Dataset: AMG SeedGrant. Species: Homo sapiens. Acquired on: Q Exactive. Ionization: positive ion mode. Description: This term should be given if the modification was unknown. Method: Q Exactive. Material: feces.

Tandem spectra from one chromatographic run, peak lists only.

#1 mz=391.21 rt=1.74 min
113.133 ... 2%; 149.023 ... 100%
167.034 ... 27%; 230.139 ... 2%
307.165 ... 7%; 355.186 ... 10%
373.197 ... 2%; 391.207 ... 5%

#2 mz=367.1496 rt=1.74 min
144.081 ... 10%; 156.080 ... 6%
185.056 ... 5%; 188.070 ... 26%
202.083 ... 35%; 229.097 ... 50%
258.112 ... 12%; 271.107 ... 9%
276.122 ... 19%; 283.108 ... 5%
304.128 ... 12%; 313.117 ... 10%
321.144 ... 3%; 331.129 ... 23%
332.113 ... 38%; 349.139 ... 100%
350.134 ... 3%; 367.150 ... 33%

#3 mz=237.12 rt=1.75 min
120.081 ... 30%; 146.060 ... 4%
166.086 ... 100%; 191.116 ... 8%
213.922 ... 10%; 218.995 ... 2%
237.124 ... 12%

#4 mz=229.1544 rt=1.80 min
86.097 ... 45%; 116.071 ... 100%
229.154 ... 26%

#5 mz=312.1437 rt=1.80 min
120.081 ... 5%; 130.065 ... 2%
132.081 ... 3%; 145.073 ... 5%
166.086 ... 3%; 174.091 ... 2%
178.086 ... 2%; 197.128 ... 2%
213.123 ... 3%; 248.128 ... 27%
258.112 ... 3%; 266.138 ... 7%
276.123 ... 47%; 294.133 ... 100%
312.143 ... 3%

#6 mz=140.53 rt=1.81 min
80.946 ... 14%; 91.055 ... 5%
98.956 ... 5%; 106.018 ... 16%
107.025 ... 4%; 108.015 ... 6%
111.969 ... 6%; 115.023 ... 81%
116.031 ... 8%; 116.966 ... 100%
117.966 ... 17%; 119.049 ... 9%
120.015 ... 14%; 124.028 ... 9%
128.951 ... 3%; 129.020 ... 77%
137.060 ... 6%; 138.026 ... 25%

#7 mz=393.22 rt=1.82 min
86.097 ... 3%; 149.023 ... 20%
150.027 ... 17%; 151.028 ... 12%
167.034 ... 6%; 168.037 ... 6%
169.038 ... 3%; 196.097 ... 5%
231.170 ... 7%; 263.174 ... 2%
309.180 ... 100%; 339.155 ... 2%
339.190 ... 9%; 357.201 ... 59%
375.212 ... 16%; 393.221 ... 25%

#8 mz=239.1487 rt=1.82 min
89.060 ... 100%; 107.070 ... 2%
133.086 ... 61%; 151.096 ... 5%
177.112 ... 8%; 195.122 ... 4%
239.148 ... 20%

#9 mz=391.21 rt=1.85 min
113.133 ... 2%; 149.023 ... 100%
167.034 ... 26%; 230.139 ... 2%
307.165 ... 8%; 355.186 ... 14%
373.197 ... 3%; 391.207 ... 6%

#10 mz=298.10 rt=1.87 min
103.039 ... 5%; 133.086 ... 4%
136.062 ... 100%; 145.032 ... 4%
163.042 ... 4%; 207.123 ... 5%
235.117 ... 5%; 253.128 ... 22%
298.096 ... 21%

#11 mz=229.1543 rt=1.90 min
86.097 ... 42%; 116.071 ... 100%
229.154 ... 26%

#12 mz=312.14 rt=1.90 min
120.081 ... 7%; 130.065 ... 2%
132.081 ... 3%; 145.073 ... 6%
166.086 ... 3%; 169.133 ... 3%
178.086 ... 2%; 197.128 ... 4%
213.123 ... 7%; 248.128 ... 28%
258.112 ... 2%; 266.138 ... 7%
276.122 ... 47%; 294.133 ... 100%

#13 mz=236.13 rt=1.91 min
119.073 ... 5%; 132.081 ... 7%
172.113 ... 5%; 178.086 ... 8%
178.980 ... 5%; 179.986 ... 15%
190.122 ... 100%; 193.967 ... 4%
196.989 ... 3%; 218.000 ... 5%
236.128 ... 36%

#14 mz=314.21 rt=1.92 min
116.071 ... 100%; 171.149 ... 48%
199.144 ... 44%; 296.139 ... 4%
314.207 ... 5%

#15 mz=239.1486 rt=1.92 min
89.060 ... 100%; 133.086 ... 58%
151.096 ... 6%; 177.112 ... 8%
195.123 ... 4%; 239.149 ... 19%

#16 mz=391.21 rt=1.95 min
113.133 ... 3%; 149.023 ... 100%
167.034 ... 26%; 230.138 ... 3%
279.158 ... 2%; 307.164 ... 9%
355.186 ... 15%; 373.197 ... 3%
391.207 ... 6%

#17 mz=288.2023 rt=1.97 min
84.081 ... 1%; 86.097 ... 1%
112.087 ... 1%; 118.086 ... 1%
120.080 ... 1%; 143.117 ... 2%
150.053 ... 1%; 157.107 ... 1%
171.113 ... 4%; 175.119 ... 13%
228.170 ... 1%; 229.155 ... 2%
264.872 ... 1%; 271.176 ... 12%
288.202 ... 100%

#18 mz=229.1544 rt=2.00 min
86.097 ... 45%; 116.071 ... 100%
229.154 ... 25%

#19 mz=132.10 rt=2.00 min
86.097 ... 100%; 90.948 ... 12%
99.004 ... 2%; 108.958 ... 3%
113.964 ... 17%; 122.019 ... 4%
132.102 ... 3%

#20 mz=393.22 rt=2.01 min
149.023 ... 26%; 150.027 ... 23%
151.028 ... 11%; 164.107 ... 2%
168.038 ... 3%; 169.038 ... 3%
208.060 ... 7%; 230.138 ... 2%
231.170 ... 8%; 309.180 ... 100%
339.152 ... 2%; 339.192 ... 8%
357.158 ... 3%; 357.201 ... 62%
375.167 ... 3%; 375.211 ... 23%
393.223 ... 26%

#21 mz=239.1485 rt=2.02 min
89.060 ... 100%; 107.071 ... 2%
133.086 ... 64%; 151.096 ... 6%
177.112 ... 9%; 195.122 ... 4%
239.149 ... 22%

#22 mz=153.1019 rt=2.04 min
110.084 ... 2%; 111.968 ... 3%
123.092 ... 35%; 133.034 ... 1%
135.092 ... 49%; 153.102 ... 100%

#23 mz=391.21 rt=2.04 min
113.133 ... 2%; 149.023 ... 100%
167.034 ... 25%; 229.154 ... 2%
230.138 ... 4%; 279.159 ... 2%
307.165 ... 15%; 355.186 ... 21%
373.196 ... 4%; 391.207 ... 9%

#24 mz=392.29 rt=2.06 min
113.133 ... 3%; 149.023 ... 100%
150.027 ... 51%; 167.034 ... 22%
168.037 ... 12%; 231.141 ... 2%
280.161 ... 2%; 308.168 ... 14%
356.189 ... 23%; 374.199 ... 5%

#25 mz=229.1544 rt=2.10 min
86.097 ... 42%; 116.071 ... 100%
229.154 ... 27%

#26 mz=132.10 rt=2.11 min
86.097 ... 100%; 90.948 ... 11%
108.958 ... 2%; 113.964 ... 18%
122.019 ... 5%; 132.102 ... 3%

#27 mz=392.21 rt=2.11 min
113.133 ... 2%; 149.023 ... 100%
150.027 ... 52%; 167.034 ... 26%
168.037 ... 12%; 231.141 ... 4%
308.168 ... 18%; 338.173 ... 4%
356.189 ... 33%; 374.199 ... 8%
392.210 ... 14%

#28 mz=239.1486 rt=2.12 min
89.060 ... 100%; 107.071 ... 3%
133.086 ... 59%; 134.097 ... 4%
151.097 ... 5%; 177.112 ... 6%
195.123 ... 5%; 221.140 ... 5%
239.149 ... 33%

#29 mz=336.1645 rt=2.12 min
83.050 ... 2%; 86.097 ... 4%
138.053 ... 3%; 176.105 ... 4%
194.117 ... 10%; 222.112 ... 22%
239.137 ... 6%; 240.122 ... 21%
258.132 ... 3%; 272.150 ... 28%
290.159 ... 11%; 300.143 ... 100%
318.154 ... 67%; 325.095 ... 3%

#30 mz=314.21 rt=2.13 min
116.071 ... 100%; 171.149 ... 45%
199.144 ... 40%; 215.139 ... 5%
279.144 ... 2%; 297.156 ... 2%
308.899 ... 2%; 314.206 ... 3%

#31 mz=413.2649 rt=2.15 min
75.045 ... 3%; 149.848 ... 3%
213.123 ... 66%; 251.137 ... 5%
293.148 ... 4%; 301.142 ... 7%
413.266 ... 100%

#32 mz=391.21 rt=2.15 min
113.133 ... 2%; 116.071 ... 2%
149.023 ... 100%; 167.034 ... 25%
229.154 ... 3%; 230.138 ... 5%
279.158 ... 2%; 307.165 ... 21%
355.186 ... 32%; 373.197 ... 7%
391.207 ... 13%

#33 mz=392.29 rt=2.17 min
113.132 ... 2%; 149.023 ... 100%
150.027 ... 51%; 167.034 ... 25%
168.037 ... 13%; 230.158 ... 2%
231.142 ... 3%; 280.162 ... 2%
308.168 ... 26%; 338.172 ... 3%
356.189 ... 40%; 374.199 ... 8%

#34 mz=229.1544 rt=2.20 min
86.097 ... 44%; 116.071 ... 100%
229.154 ... 27%

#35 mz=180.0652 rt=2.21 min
84.081 ... 4%; 106.065 ... 17%
108.045 ... 100%; 121.065 ... 3%
134.060 ... 49%; 135.935 ... 3%
152.071 ... 88%; 156.975 ... 5%
174.984 ... 6%; 180.065 ... 28%

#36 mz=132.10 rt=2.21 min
86.097 ... 100%; 90.055 ... 2%
90.948 ... 13%; 99.004 ... 3%
108.959 ... 3%; 113.964 ... 25%
122.019 ... 6%; 132.102 ... 5%

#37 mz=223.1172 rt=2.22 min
86.097 ... 2%; 89.060 ... 100%
107.070 ... 8%; 120.081 ... 12%
133.086 ... 59%; 149.024 ... 3%
151.096 ... 10%; 166.086 ... 12%
177.113 ... 3%; 186.090 ... 6%
195.123 ... 49%; 204.895 ... 2%
223.115 ... 2%

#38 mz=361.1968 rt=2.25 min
86.097 ... 2%; 116.071 ... 8%
164.107 ... 12%; 166.123 ... 3%
170.081 ... 2%; 175.107 ... 2%
182.118 ... 3%; 200.128 ... 26%
210.113 ... 2%; 218.139 ... 14%
229.156 ... 6%; 307.165 ... 100%
325.175 ... 93%; 343.186 ... 35%
361.198 ... 52%

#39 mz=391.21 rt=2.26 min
113.133 ... 2%; 116.071 ... 4%
149.023 ... 100%; 164.107 ... 3%
167.034 ... 25%; 212.128 ... 3%
229.154 ... 6%; 230.138 ... 11%
242.102 ... 2%; 248.148 ... 2%
279.158 ... 2%; 307.165 ... 40%
337.175 ... 2%; 355.186 ... 61%
373.197 ... 13%; 391.207 ... 25%

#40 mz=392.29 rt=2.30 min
110.060 ... 5%; 116.071 ... 3%
126.055 ... 2%; 149.023 ... 100%
150.027 ... 49%; 167.034 ... 25%
168.037 ... 13%; 230.138 ... 4%
230.157 ... 5%; 231.142 ... 8%
280.162 ... 2%; 307.165 ... 4%
308.168 ... 40%; 320.161 ... 2%
338.171 ... 14%; 356.189 ... 76%
374.199 ... 16%

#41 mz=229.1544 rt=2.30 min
86.097 ... 42%; 116.071 ... 100%
130.086 ... 6%; 229.155 ... 30%

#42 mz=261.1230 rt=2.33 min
84.045 ... 5%; 86.097 ... 26%
130.050 ... 11%; 132.081 ... 12%
132.102 ... 41%; 144.080 ... 4%
145.076 ... 5%; 146.060 ... 13%
149.023 ... 16%; 170.059 ... 4%
188.070 ... 100%; 197.106 ... 2%
198.112 ... 10%; 215.117 ... 5%
243.112 ... 8%; 244.095 ... 12%
244.117 ... 7%

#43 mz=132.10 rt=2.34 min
86.097 ... 100%; 90.056 ... 3%
90.948 ... 15%; 99.004 ... 3%
108.959 ... 4%; 113.964 ... 23%
122.019 ... 7%; 132.102 ... 4%

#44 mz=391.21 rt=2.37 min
113.133 ... 3%; 116.071 ... 3%
149.023 ... 100%; 167.034 ... 26%
212.128 ... 2%; 229.154 ... 6%
230.138 ... 10%; 242.102 ... 2%
279.159 ... 2%; 307.165 ... 33%
337.174 ... 2%; 355.186 ... 65%
373.196 ... 14%; 391.207 ... 27%

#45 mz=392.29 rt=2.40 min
110.060 ... 4%; 113.133 ... 3%
116.071 ... 3%; 149.023 ... 100%
150.027 ... 47%; 167.034 ... 28%
168.037 ... 12%; 203.103 ... 3%
230.140 ... 4%; 230.157 ... 5%
231.141 ... 9%; 280.162 ... 2%
308.168 ... 37%; 338.172 ... 12%
356.189 ... 81%; 374.199 ... 18%

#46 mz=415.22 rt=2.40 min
116.071 ... 21%; 171.149 ... 17%
187.108 ... 100%; 199.108 ... 9%
199.144 ... 32%; 201.123 ... 15%
217.118 ... 65%; 227.101 ... 2%
229.118 ... 3%; 245.113 ... 5%
255.170 ... 2%; 256.165 ... 2%
298.175 ... 5%; 300.192 ... 36%
397.244 ... 17%

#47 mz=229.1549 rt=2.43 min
86.097 ... 51%; 116.071 ... 100%
129.102 ... 5%; 130.086 ... 7%
229.155 ... 41%

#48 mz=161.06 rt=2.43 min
78.950 ... 5%; 91.023 ... 2%
104.031 ... 2%; 113.036 ... 7%
114.971 ... 16%; 117.039 ... 5%
126.044 ... 42%; 137.987 ... 58%
139.051 ... 100%; 148.057 ... 18%

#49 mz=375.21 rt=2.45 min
86.097 ... 4%; 116.071 ... 14%
126.055 ... 4%; 145.097 ... 2%
178.122 ... 16%; 180.138 ... 5%
184.096 ... 2%; 196.133 ... 5%
214.144 ... 30%; 224.128 ... 4%
229.154 ... 11%; 289.158 ... 6%
321.181 ... 100%; 339.191 ... 91%
357.202 ... 59%; 375.212 ... 26%

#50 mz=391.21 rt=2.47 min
113.133 ... 2%; 116.071 ... 3%
149.023 ... 100%; 167.034 ... 25%
212.128 ... 3%; 229.154 ... 5%
230.138 ... 8%; 279.159 ... 2%
307.165 ... 25%; 355.186 ... 55%
373.196 ... 11%; 391.207 ... 22%

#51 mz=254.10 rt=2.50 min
119.050 ... 2%; 136.076 ... 75%
165.055 ... 8%; 182.081 ... 11%
208.097 ... 100%; 254.101 ... 5%

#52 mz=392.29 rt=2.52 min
116.071 ... 3%; 149.023 ... 100%
150.027 ... 51%; 167.034 ... 26%
168.037 ... 13%; 231.142 ... 4%
308.168 ... 18%; 356.189 ... 52%
374.201 ... 9%

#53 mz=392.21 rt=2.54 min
113.133 ... 2%; 116.071 ... 3%
149.023 ... 100%; 150.027 ... 53%
167.034 ... 26%; 168.037 ... 14%
187.107 ... 6%; 229.154 ... 2%
231.141 ... 3%; 308.168 ... 15%
356.189 ... 41%; 374.199 ... 7%
392.210 ... 17%

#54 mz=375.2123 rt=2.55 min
86.097 ... 4%; 116.071 ... 14%
126.055 ... 5%; 170.081 ... 3%
178.122 ... 13%; 180.138 ... 4%
196.133 ... 7%; 214.143 ... 25%
224.128 ... 5%; 229.154 ... 12%
298.114 ... 2%; 321.180 ... 100%
339.191 ... 95%; 357.202 ... 51%
375.212 ... 22%

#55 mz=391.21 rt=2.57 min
113.133 ... 2%; 149.023 ... 100%
167.034 ... 26%; 187.107 ... 5%
229.154 ... 3%; 230.139 ... 3%
307.165 ... 9%; 355.186 ... 26%
373.196 ... 6%; 391.207 ... 9%

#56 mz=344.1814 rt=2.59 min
86.097 ... 4%; 116.071 ... 100%
133.086 ... 2%; 183.113 ... 2%
201.123 ... 37%; 229.118 ... 13%
283.174 ... 2%

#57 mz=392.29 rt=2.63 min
113.133 ... 3%; 149.023 ... 100%
150.027 ... 52%; 167.034 ... 23%
168.037 ... 14%; 308.168 ... 4%
356.188 ... 11%; 374.198 ... 2%

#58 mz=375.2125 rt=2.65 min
86.097 ... 4%; 116.071 ... 14%
126.055 ... 3%; 178.122 ... 15%
180.138 ... 4%; 196.133 ... 5%
208.096 ... 2%; 214.143 ... 30%
224.127 ... 4%; 229.154 ... 12%
321.180 ... 100%; 339.191 ... 96%
357.201 ... 61%; 358.216 ... 5%
375.212 ... 20%

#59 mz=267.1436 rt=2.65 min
84.081 ... 2%; 86.097 ... 2%
89.060 ... 100%; 107.071 ... 2%
133.086 ... 87%; 151.096 ... 8%
166.086 ... 2%; 177.112 ... 10%
195.122 ... 9%; 239.149 ... 52%

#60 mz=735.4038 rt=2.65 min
141.102 ... 3%; 169.097 ... 9%
195.113 ... 3%; 204.087 ... 4%
266.150 ... 13%; 274.139 ... 11%
294.180 ... 5%; 337.222 ... 8%
365.218 ... 12%; 371.192 ... 100%
567.314 ... 3%; 664.364 ... 5%
735.403 ... 79%
